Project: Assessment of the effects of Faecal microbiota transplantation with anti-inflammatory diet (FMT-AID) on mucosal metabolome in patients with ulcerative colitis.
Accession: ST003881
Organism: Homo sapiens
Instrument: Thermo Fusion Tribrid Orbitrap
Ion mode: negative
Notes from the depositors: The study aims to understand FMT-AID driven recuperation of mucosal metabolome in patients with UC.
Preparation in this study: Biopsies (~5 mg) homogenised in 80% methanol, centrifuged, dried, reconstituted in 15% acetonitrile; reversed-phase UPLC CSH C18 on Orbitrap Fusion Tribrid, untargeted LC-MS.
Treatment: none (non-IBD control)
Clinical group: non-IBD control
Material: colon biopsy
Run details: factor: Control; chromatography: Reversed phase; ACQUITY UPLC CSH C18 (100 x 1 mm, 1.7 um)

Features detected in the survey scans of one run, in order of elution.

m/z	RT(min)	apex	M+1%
417.2132	9.10	2.1e4	-
522.2840	9.10	2.0e4	-
293.1798	9.10	2.0e4	-
281.1760	9.10	1.8e4	-
478.2940	9.10	1.5e4	-
159.9468	9.10	1.4e4	-
476.2784	9.10	1.4e4	-
215.0514	9.10	1.3e4	-
271.1553	9.10	1.0e4	-
341.1606	9.10	9.0e3	-
155.0017	9.10	8.2e3	-
158.0458	9.10	7.6e3	-
325.1659	9.13	8.5e4	20
316.2131	9.13	4.1e4	-
244.9717	9.13	3.1e4	-
286.2026	9.13	2.9e4	-
235.0977	9.13	2.9e4	-
143.0712	9.13	2.1e4	-
387.2026	9.13	1.9e4	-
267.0876	9.13	1.7e4	-
255.0727	9.13	1.7e4	-
203.1289	9.13	1.5e4	-
162.9823	9.13	1.3e4	-
112.0232	9.13	9.6e3	-
277.1447	9.13	7.3e3	-
246.9365	9.13	6.1e3	-
173.1183	9.16	3.9e4	-
204.9566	9.16	3.7e4	-
241.1447	9.16	3.1e4	-
218.9723	9.16	2.4e4	-
237.1136	9.16	2.2e4	-
625.2620	9.16	1.6e4	-
180.8996	9.16	1.3e4	-
128.9748	9.16	1.0e4	-
201.0380	9.16	8.3e3	-
203.0866	9.16	6.9e3	-
315.1816	9.16	6.8e3	-
200.0565	9.16	6.5e3	-
91.0989	9.16	6.0e3	-
225.1497	9.19	4.5e4	-
91.0132	9.19	4.0e4	-
291.1602	9.19	3.5e4	-
383.2077	9.19	3.3e4	-
126.9791	9.19	1.6e4	-
199.1340	9.19	1.3e4	-
188.9331	9.19	9.0e3	-
248.0777	9.19	7.2e3	-
136.9096	9.19	6.9e3	-
294.1713	9.22	2.7e4	-
289.1060	9.22	1.4e4	-
145.9416	9.22	1.1e4	-
99.0450	9.22	6.3e3	-
251.1290	9.25	6.0e4	-
249.1134	9.25	5.5e4	8
319.1164	9.25	2.6e4	-
417.1898	9.25	1.1e4	-
315.1353	9.25	1.1e4	-
399.2025	9.25	8.3e3	-
502.0144	9.25	7.5e3	-
158.9784	9.28	7.7e4	13
349.2022	9.28	5.4e4	16
431.2288	9.28	1.6e4	-
102.9486	9.28	1.4e4	-
166.9941	9.28	1.0e4	-
201.0557	9.28	7.8e3	-
437.2161	9.28	7.4e3	-
345.2284	9.28	5.8e3	-
146.9385	9.31	7.4e4	-
286.2026	9.31	7.0e4	-
226.9661	9.31	6.0e4	11
321.1321	9.31	4.7e4	-
189.9315	9.31	2.7e4	-
288.9366	9.31	1.3e4	-
142.9961	9.31	7.6e3	-
113.0606	9.31	6.8e3	-
208.0544	9.31	6.4e3	-
188.9497	9.31	4.1e3	-
177.0920	9.34	4.6e4	-
91.0137	9.34	2.5e4	-
130.9835	9.34	9.6e3	-
114.0559	9.34	8.5e3	-
304.2365	9.34	7.6e3	-
110.0246	9.34	7.5e3	-
240.0808	9.34	6.3e3	-
198.0408	9.34	4.4e3	-
397.2208	9.37	2.3e4	-
116.0715	9.37	2.1e4	-
409.2235	9.37	1.9e4	-
257.9192	9.37	1.0e4	-
283.2644	9.37	8.4e3	-
269.1396	9.40	6.6e4	14
173.1183	9.40	5.8e4	-
383.2078	9.40	4.9e4	-
421.2211	9.40	4.3e4	-
473.2395	9.40	3.6e4	-
377.1585	9.40	3.6e4	-
209.0820	9.40	3.3e4	-
431.1715	9.40	2.4e4	-
447.1930	9.40	2.3e4	-
441.2495	9.40	1.6e4	-
